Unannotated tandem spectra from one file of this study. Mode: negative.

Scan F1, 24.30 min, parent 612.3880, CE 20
m/z|INTENSITY
89.0244|100
480.2966|4
508.3403|17
612.3905|4

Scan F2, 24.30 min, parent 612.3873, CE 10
m/z|INTENSITY
89.0241|36
508.3398|17
509.3421|2
612.3869|100

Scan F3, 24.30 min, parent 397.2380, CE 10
m/z|INTENSITY
397.1727|1
397.2102|1
397.2375|100

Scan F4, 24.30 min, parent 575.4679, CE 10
m/z|INTENSITY
574.4553|6
575.4672|100

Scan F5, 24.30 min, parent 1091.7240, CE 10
m/z|INTENSITY
508.3398|19
568.3607|100
569.3641|13

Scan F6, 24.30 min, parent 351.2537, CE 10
m/z|INTENSITY
350.2407|2
351.1628|2
351.2183|2
351.2534|100

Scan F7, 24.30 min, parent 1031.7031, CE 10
m/z|INTENSITY
508.3398|100
509.3433|14
1031.7032|4

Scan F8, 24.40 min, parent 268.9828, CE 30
m/z|INTENSITY
118.9923|100
126.9048|7
268.9827|10

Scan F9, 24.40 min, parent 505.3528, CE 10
m/z|INTENSITY
504.3061|2
504.3407|1
504.4122|1
505.3522|100
505.4238|6

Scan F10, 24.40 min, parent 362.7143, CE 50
m/z|INTENSITY
126.9046|100
362.7141|23

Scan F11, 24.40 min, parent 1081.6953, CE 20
m/z|INTENSITY
283.2648|5
508.3409|100
509.3442|15
558.3338|6

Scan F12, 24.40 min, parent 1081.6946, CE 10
m/z|INTENSITY
508.3397|19
558.3320|100
559.3352|15

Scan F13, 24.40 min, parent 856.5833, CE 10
m/z|INTENSITY
333.2199|100
334.2235|8
508.3402|22
558.3317|3
856.5832|23

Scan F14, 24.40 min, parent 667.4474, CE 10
m/z|INTENSITY
333.2197|100
334.2230|9

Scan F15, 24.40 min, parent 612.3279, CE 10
m/z|INTENSITY
89.0239|2
612.3274|100

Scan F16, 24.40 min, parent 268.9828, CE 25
m/z|INTENSITY
118.9923|100
126.9048|4
268.9827|49

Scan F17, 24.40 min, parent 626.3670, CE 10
m/z|INTENSITY
102.9558|3
268.9818|3
312.9721|6
369.1732|1
464.3129|4
626.3656|100

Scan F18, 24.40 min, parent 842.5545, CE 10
m/z|INTENSITY
112.9850|17
277.1438|3
369.1739|5
391.2247|11
407.2191|5
409.2353|19
433.2351|28
434.2384|3
435.2503|8
457.2355|1
782.5328|47
783.5379|11
842.5546|100

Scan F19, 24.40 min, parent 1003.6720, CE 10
m/z|INTENSITY
480.3086|100
481.3121|11

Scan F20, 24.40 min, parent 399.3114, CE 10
m/z|INTENSITY
398.2070|1
398.2340|2
398.2976|1
398.3352|2
398.3704|1
399.1833|6
399.2111|5
399.2434|1
399.3111|100
399.3454|7

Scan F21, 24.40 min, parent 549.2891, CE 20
m/z|INTENSITY
171.1028|1
283.2649|1
480.3102|2
481.3130|1
549.2885|100

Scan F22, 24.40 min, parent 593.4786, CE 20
m/z|INTENSITY
135.9026|1
178.2209|1
192.1515|1
278.7680|1
292.8730|1
304.2071|1
309.2803|11
315.2545|4
315.8838|1
411.9437|1
510.1183|1
534.3564|12
535.3596|1
546.3555|1
593.4781|100

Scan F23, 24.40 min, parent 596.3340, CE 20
m/z|INTENSITY
276.1608|11
277.1645|1
362.1726|2
375.1797|1
596.3336|100

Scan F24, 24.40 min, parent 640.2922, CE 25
m/z|INTENSITY
116.9283|100
117.9285|7
284.9739|3

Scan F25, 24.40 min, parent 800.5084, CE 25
m/z|INTENSITY
127.1125|3
134.0371|7
233.1545|5
277.1443|100
278.1476|10
283.2640|6
295.2276|4

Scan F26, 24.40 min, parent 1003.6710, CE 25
m/z|INTENSITY
196.0380|9
283.2642|100
284.2674|9
479.3379|3
480.3086|81
481.3123|11

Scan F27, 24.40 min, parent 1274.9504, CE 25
m/z|INTENSITY
279.2326|5
471.3476|3
489.3579|100
490.3614|19

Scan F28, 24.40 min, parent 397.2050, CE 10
m/z|INTENSITY
397.2046|100
397.2955|3
397.3321|2
397.3685|1

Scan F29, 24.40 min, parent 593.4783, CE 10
m/z|INTENSITY
592.4657|2
593.4776|100

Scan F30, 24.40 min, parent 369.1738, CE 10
m/z|INTENSITY
368.1615|1
368.9764|4
369.1736|100

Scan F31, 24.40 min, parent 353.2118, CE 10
m/z|INTENSITY
352.2578|1
353.2116|100

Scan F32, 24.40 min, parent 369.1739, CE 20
m/z|INTENSITY
168.9892|2
369.1736|100

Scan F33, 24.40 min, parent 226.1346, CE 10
m/z|INTENSITY
225.0694|1
225.1133|1
225.1492|1
225.1857|1
225.2221|2
226.0075|2
226.1345|100

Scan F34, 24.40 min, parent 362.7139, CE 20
m/z|INTENSITY
126.9044|3
158.9381|1
168.9888|1
202.9284|1
295.2276|1
300.8745|1
318.9793|1
319.2639|2
362.7139|100

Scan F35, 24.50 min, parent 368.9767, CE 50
m/z|INTENSITY
68.9958|4
78.9591|3
96.9602|94
118.9926|100
168.9894|36

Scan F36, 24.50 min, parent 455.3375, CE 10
m/z|INTENSITY
387.2513|2
455.3373|100

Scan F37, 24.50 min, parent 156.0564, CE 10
m/z|INTENSITY
89.0240|2
156.0563|100

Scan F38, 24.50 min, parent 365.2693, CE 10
m/z|INTENSITY
364.2566|1
365.1980|1
365.2689|100

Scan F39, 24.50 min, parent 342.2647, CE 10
m/z|INTENSITY
312.2543|2
342.2644|100

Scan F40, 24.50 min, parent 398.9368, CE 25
m/z|INTENSITY
325.2748|1
398.9363|100

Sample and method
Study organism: Homo sapiens
Study: Recurrent unidentified spectra of human plasma (consensus spectra)
